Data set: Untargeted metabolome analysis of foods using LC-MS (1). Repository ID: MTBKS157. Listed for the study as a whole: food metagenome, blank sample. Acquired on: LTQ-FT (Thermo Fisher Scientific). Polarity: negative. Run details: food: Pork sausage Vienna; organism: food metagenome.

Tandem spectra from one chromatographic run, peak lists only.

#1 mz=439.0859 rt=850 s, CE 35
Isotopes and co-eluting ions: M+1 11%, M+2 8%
(161.010 14)
(179.083 15)
(262.800 31)
(268.879 19)
(310.144 39)
(326.950 28)
(341.197 12)
(349.168 17)
(403.020 17)
(421.044 100)

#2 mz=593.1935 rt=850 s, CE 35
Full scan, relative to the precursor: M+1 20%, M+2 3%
(178.934 3)
(340.921 21)
(342.142 4)
(383.178 3)
(424.972 13)
(426.108 5)
(442.969 14)
(503.141 100)
(504.181 36)
(558.004 7)

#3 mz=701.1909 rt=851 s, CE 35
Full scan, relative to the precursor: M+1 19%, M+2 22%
(341.007 8)
(425.041 8)
(442.984 8)
(545.287 14)
(587.168 13)
(588.273 7)
(605.066 10)
(665.278 100)
(666.271 65)
(667.335 20)

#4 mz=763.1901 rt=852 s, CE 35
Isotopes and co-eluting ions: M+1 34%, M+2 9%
(341.105 6)
(383.241 10)
(424.941 7)
(442.928 7)
(502.861 5)
(545.333 20)
(587.180 13)
(601.178 5)
(665.241 100)
(745.269 24)

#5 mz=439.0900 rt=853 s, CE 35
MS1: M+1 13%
(160.949 75)
(178.921 39)
(322.900 31)
(327.107 60)
(340.723 34)
(341.343 29)
(371.188 33)
(379.079 47)
(401.117 36)
(421.105 100)

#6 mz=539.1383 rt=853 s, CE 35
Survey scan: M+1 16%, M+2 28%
(160.981 15)
(179.045 9)
(220.973 6)
(280.819 7)
(341.004 23)
(383.183 12)
(425.026 31)
(442.870 13)
(503.204 100)
(504.203 23)

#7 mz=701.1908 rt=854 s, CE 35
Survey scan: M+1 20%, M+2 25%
(443.042 10)
(502.962 9)
(545.178 15)
(587.133 13)
(588.211 9)
(605.067 10)
(606.131 8)
(665.294 100)
(666.275 69)
(667.344 27)

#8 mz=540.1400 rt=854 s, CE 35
(160.981 15)
(178.999 7)
(280.853 8)
(340.985 22)
(383.180 13)
(425.048 20)
(426.040 5)
(443.138 16)
(503.204 100)
(504.210 31)

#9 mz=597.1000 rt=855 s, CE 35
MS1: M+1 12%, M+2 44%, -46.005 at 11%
(403.084 27)
(404.144 30)
(441.251 26)
(464.828 45)
(506.253 34)
(507.110 60)
(525.204 37)
(560.999 100)
(578.804 33)
(579.852 30)

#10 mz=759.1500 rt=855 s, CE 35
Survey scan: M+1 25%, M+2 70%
(285.004 4)
(441.199 45)
(501.260 9)
(560.984 4)
(603.167 100)
(634.185 4)
(662.602 4)
(668.746 5)
(701.270 13)
(723.156 64)

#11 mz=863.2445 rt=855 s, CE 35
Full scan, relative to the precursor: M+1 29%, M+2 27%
(503.083 30)
(545.330 45)
(587.103 29)
(665.175 92)
(666.050 22)
(707.333 38)
(749.278 35)
(827.133 100)
(828.090 34)
(829.012 49)

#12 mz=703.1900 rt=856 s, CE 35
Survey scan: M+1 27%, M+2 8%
(425.073 8)
(443.032 10)
(503.059 8)
(545.315 13)
(587.178 12)
(588.177 8)
(605.182 10)
(665.285 100)
(666.273 63)
(667.334 25)

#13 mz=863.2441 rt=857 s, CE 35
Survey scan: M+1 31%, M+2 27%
(340.994 18)
(442.915 11)
(502.953 29)
(545.305 22)
(587.177 18)
(605.198 17)
(665.165 64)
(707.328 26)
(749.199 30)
(827.162 100)

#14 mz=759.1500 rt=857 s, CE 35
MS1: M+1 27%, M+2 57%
(399.147 5)
(441.212 38)
(499.343 4)
(500.753 7)
(560.968 5)
(603.261 100)
(668.378 5)
(701.214 25)
(723.126 44)
(741.207 13)

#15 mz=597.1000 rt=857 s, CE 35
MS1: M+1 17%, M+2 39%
(279.046 15)
(336.951 16)
(441.203 30)
(506.398 44)
(522.731 18)
(523.956 16)
(551.049 16)
(559.031 28)
(560.749 100)
(578.986 35)

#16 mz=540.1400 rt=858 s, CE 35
(161.036 19)
(178.998 9)
(221.075 5)
(280.933 7)
(340.962 20)
(383.183 12)
(425.014 26)
(442.944 13)
(503.219 100)
(504.284 24)

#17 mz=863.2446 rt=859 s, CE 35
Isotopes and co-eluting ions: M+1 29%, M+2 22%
(341.005 13)
(503.168 24)
(545.315 21)
(587.176 17)
(604.899 17)
(665.106 56)
(707.361 29)
(749.132 28)
(767.066 9)
(827.188 100)

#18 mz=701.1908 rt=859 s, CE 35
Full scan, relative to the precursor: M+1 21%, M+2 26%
(341.117 4)
(383.197 3)
(425.128 5)
(443.035 8)
(503.040 6)
(545.242 9)
(587.220 11)
(605.072 10)
(665.266 100)
(666.232 16)

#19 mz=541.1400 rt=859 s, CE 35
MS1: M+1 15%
(161.020 19)
(179.031 10)
(281.042 8)
(341.035 23)
(383.224 15)
(425.046 26)
(443.087 15)
(503.205 100)
(504.283 36)
(505.212 19)

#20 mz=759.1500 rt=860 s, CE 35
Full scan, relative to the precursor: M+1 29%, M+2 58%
(399.067 4)
(441.211 42)
(500.965 5)
(560.939 12)
(603.203 88)
(612.197 4)
(668.122 4)
(701.217 30)
(709.029 7)
(723.216 100)

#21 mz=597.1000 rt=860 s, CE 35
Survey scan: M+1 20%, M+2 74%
(278.986 24)
(441.219 54)
(506.220 41)
(507.328 49)
(550.710 30)
(552.580 33)
(558.950 26)
(560.489 72)
(561.093 100)
(578.949 54)

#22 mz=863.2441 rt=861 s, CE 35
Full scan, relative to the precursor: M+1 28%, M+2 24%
(340.985 12)
(425.054 9)
(503.142 14)
(545.280 26)
(587.150 13)
(665.080 50)
(707.264 31)
(749.281 21)
(767.033 8)
(827.144 100)

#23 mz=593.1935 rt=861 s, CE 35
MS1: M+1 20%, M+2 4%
(178.994 3)
(280.966 6)
(341.016 20)
(383.204 4)
(425.187 11)
(442.995 16)
(461.651 2)
(484.664 3)
(503.117 100)
(556.906 3)

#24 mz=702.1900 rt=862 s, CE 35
(341.073 4)
(383.253 2)
(425.042 5)
(443.018 8)
(503.026 6)
(545.339 9)
(587.193 10)
(605.111 7)
(665.276 100)
(666.244 27)

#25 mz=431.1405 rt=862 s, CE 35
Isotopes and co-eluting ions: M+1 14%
(160.971 16)
(178.899 5)
(262.983 4)
(280.924 7)
(341.124 100)
(394.967 2)
(413.086 6)

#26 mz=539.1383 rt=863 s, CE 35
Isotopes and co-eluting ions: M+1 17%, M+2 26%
(161.008 26)
(178.940 10)
(280.819 10)
(340.975 23)
(383.176 12)
(425.014 33)
(442.899 13)
(503.218 100)
(504.328 40)
(505.233 18)

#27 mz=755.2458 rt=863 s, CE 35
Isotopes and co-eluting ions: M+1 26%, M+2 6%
(355.071 3)
(503.208 7)
(539.095 2)
(605.158 6)
(628.790 4)
(665.227 100)
(719.250 15)

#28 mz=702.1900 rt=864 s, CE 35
(341.040 4)
(425.050 4)
(443.066 7)
(503.085 6)
(545.268 8)
(587.181 11)
(588.242 2)
(605.107 10)
(665.255 100)
(666.299 23)

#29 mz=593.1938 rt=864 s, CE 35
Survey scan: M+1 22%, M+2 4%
(179.024 3)
(221.177 3)
(280.998 3)
(341.060 22)
(383.253 4)
(425.040 10)
(442.841 14)
(503.191 100)
(555.008 3)
(556.976 5)

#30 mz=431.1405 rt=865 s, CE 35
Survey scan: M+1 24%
(160.947 19)
(178.934 6)
(262.901 4)
(281.018 6)
(341.118 100)
(394.896 3)
(413.094 5)

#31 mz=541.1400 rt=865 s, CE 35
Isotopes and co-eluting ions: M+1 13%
(161.000 23)
(178.989 10)
(340.963 24)
(383.266 22)
(425.031 31)
(426.115 10)
(442.949 17)
(503.218 100)
(504.219 37)
(505.270 24)

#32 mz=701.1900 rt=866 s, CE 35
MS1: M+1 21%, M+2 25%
(341.037 3)
(425.159 3)
(443.139 5)
(503.016 4)
(545.265 8)
(587.134 8)
(605.167 8)
(665.249 100)

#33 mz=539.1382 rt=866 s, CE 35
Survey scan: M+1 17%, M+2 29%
(160.958 12)
(178.948 10)
(221.101 5)
(263.057 3)
(280.923 6)
(340.984 14)
(383.228 14)
(425.071 23)
(443.031 9)
(503.195 100)

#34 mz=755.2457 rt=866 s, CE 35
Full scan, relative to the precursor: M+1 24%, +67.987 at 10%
(250.977 3)
(340.876 5)
(604.968 4)
(665.299 100)
(694.826 5)
(698.088 2)
(707.958 2)
(716.975 6)
(719.184 6)
(737.066 3)

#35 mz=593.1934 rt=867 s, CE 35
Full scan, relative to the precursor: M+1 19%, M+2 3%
(280.951 4)
(341.093 26)
(383.217 3)
(425.090 13)
(442.427 2)
(443.092 11)
(502.612 6)
(503.288 100)
(557.003 5)

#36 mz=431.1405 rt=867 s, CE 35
(161.071 20)
(179.082 5)
(280.911 5)
(341.142 100)
(413.081 6)

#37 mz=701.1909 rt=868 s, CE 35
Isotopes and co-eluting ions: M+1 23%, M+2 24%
(341.077 3)
(383.260 2)
(425.087 4)
(443.017 8)
(503.048 4)
(545.235 8)
(587.258 10)
(605.065 9)
(665.257 100)

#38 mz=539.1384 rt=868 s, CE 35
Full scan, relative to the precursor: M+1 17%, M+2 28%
(160.980 19)
(178.969 10)
(221.088 6)
(263.020 3)
(280.924 9)
(341.051 16)
(383.196 16)
(425.085 29)
(442.969 11)
(503.186 100)

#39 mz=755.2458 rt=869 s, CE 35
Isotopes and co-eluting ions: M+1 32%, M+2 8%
(502.757 5)
(545.256 3)
(605.234 4)
(608.492 4)
(665.337 100)
(680.966 6)
(709.203 4)
(717.128 3)
(719.232 11)
(737.166 3)

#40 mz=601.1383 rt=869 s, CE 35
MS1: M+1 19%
(178.811 15)
(221.080 22)
(259.031 19)
(341.099 33)
(383.234 44)
(425.058 39)
(439.216 30)
(503.251 100)
(564.701 33)
(583.026 37)

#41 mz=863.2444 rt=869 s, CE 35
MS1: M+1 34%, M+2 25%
(503.012 17)
(587.130 14)
(665.058 65)
(666.155 36)
(707.350 21)
(749.149 22)
(750.186 20)
(827.183 100)
(828.306 74)
(829.284 37)

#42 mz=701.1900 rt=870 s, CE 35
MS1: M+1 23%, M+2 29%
(340.922 2)
(383.221 2)
(425.003 5)
(443.080 6)
(503.026 6)
(545.222 11)
(587.179 11)
(605.072 9)
(665.289 100)

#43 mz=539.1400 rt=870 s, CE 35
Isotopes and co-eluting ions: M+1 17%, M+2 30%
(161.022 19)
(179.003 8)
(221.088 6)
(262.888 3)
(280.984 11)
(341.095 18)
(383.221 17)
(425.068 28)
(442.920 12)
(503.274 100)

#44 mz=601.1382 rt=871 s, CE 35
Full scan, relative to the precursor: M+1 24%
(258.983 27)
(341.106 37)
(383.291 75)
(425.050 62)
(439.166 69)
(503.272 100)
(541.011 48)
(562.926 27)
(564.776 24)
(583.315 83)

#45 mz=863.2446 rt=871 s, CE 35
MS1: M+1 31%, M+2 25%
(503.087 22)
(587.213 22)
(665.047 53)
(666.100 45)
(707.333 24)
(749.155 22)
(750.123 22)
(827.198 100)
(828.226 84)
(829.267 34)

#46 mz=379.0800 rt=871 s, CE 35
(160.994 45)
(161.985 7)
(178.965 15)
(217.039 8)
(262.914 8)
(280.801 10)
(289.055 6)
(341.185 100)
(342.174 27)
(343.181 14)

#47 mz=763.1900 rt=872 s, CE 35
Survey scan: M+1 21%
(341.181 4)
(383.204 6)
(425.172 8)
(443.120 6)
(545.362 15)
(587.189 10)
(605.117 4)
(665.284 100)
(703.178 4)
(745.294 18)

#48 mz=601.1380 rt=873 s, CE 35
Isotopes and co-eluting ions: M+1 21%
(221.165 42)
(259.108 56)
(280.963 20)
(383.254 75)
(425.117 59)
(439.101 66)
(503.269 100)
(541.318 33)
(564.402 34)
(583.136 94)

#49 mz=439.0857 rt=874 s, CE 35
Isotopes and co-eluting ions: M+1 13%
(161.050 100)
(178.922 37)
(221.003 45)
(259.068 43)
(277.068 48)
(341.180 47)
(392.905 32)
(395.188 32)
(403.043 91)
(421.268 78)

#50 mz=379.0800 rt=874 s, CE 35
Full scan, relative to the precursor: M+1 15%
(161.017 50)
(162.037 7)
(179.021 18)
(217.025 10)
(262.855 8)
(267.091 9)
(281.035 14)
(341.153 100)
(342.117 30)
(343.181 18)

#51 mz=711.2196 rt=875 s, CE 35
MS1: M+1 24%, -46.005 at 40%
(369.042 64)
(371.224 8)
(500.965 19)
(503.042 8)
(580.045 8)
(621.062 23)
(665.151 100)
(672.884 10)
(674.880 28)
(692.972 11)

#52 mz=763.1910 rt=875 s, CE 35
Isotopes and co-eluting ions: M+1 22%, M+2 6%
(340.968 4)
(383.243 4)
(425.068 6)
(442.924 7)
(545.322 21)
(587.265 10)
(601.149 4)
(605.221 5)
(665.314 100)
(745.277 17)

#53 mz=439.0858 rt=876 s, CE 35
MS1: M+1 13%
(161.005 71)
(178.941 34)
(220.992 35)
(258.934 26)
(277.149 50)
(326.883 26)
(341.155 68)
(371.030 36)
(402.946 37)
(420.991 100)

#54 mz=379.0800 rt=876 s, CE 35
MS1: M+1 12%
(160.961 40)
(179.009 17)
(215.125 5)
(217.053 10)
(262.919 10)
(267.012 7)
(280.819 11)
(341.166 100)
(342.240 32)
(343.253 14)

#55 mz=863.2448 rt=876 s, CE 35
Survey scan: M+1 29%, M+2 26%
(341.046 6)
(502.968 15)
(545.259 13)
(587.134 18)
(605.027 13)
(665.103 33)
(707.284 10)
(749.206 22)
(827.209 100)
(828.316 40)

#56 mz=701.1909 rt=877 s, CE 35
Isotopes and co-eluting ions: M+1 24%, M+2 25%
(425.108 10)
(442.919 11)
(545.233 13)
(587.200 19)
(588.177 10)
(605.093 12)
(606.045 10)
(665.295 100)
(666.274 63)
(667.366 22)

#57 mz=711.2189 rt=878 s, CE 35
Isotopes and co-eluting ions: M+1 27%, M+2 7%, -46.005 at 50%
(369.144 74)
(458.876 6)
(500.391 5)
(501.153 17)
(575.597 6)
(579.991 9)
(621.022 24)
(665.237 100)
(673.161 8)
(674.883 26)

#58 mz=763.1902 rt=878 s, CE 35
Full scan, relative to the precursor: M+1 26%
(383.261 6)
(425.097 12)
(443.117 9)
(485.110 4)
(545.259 32)
(587.225 14)
(605.086 6)
(665.274 100)
(703.063 4)
(745.383 25)

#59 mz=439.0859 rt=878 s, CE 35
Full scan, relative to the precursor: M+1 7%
(160.997 78)
(259.095 68)
(326.899 24)
(341.201 42)
(348.844 23)
(370.983 30)
(379.146 37)
(381.140 26)
(402.905 67)
(421.020 100)

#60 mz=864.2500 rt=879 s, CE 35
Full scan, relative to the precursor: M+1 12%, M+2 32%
(503.105 12)
(545.192 11)
(587.190 12)
(604.997 11)
(665.044 30)
(666.144 6)
(707.341 10)
(749.183 19)
(827.255 100)
(828.211 41)
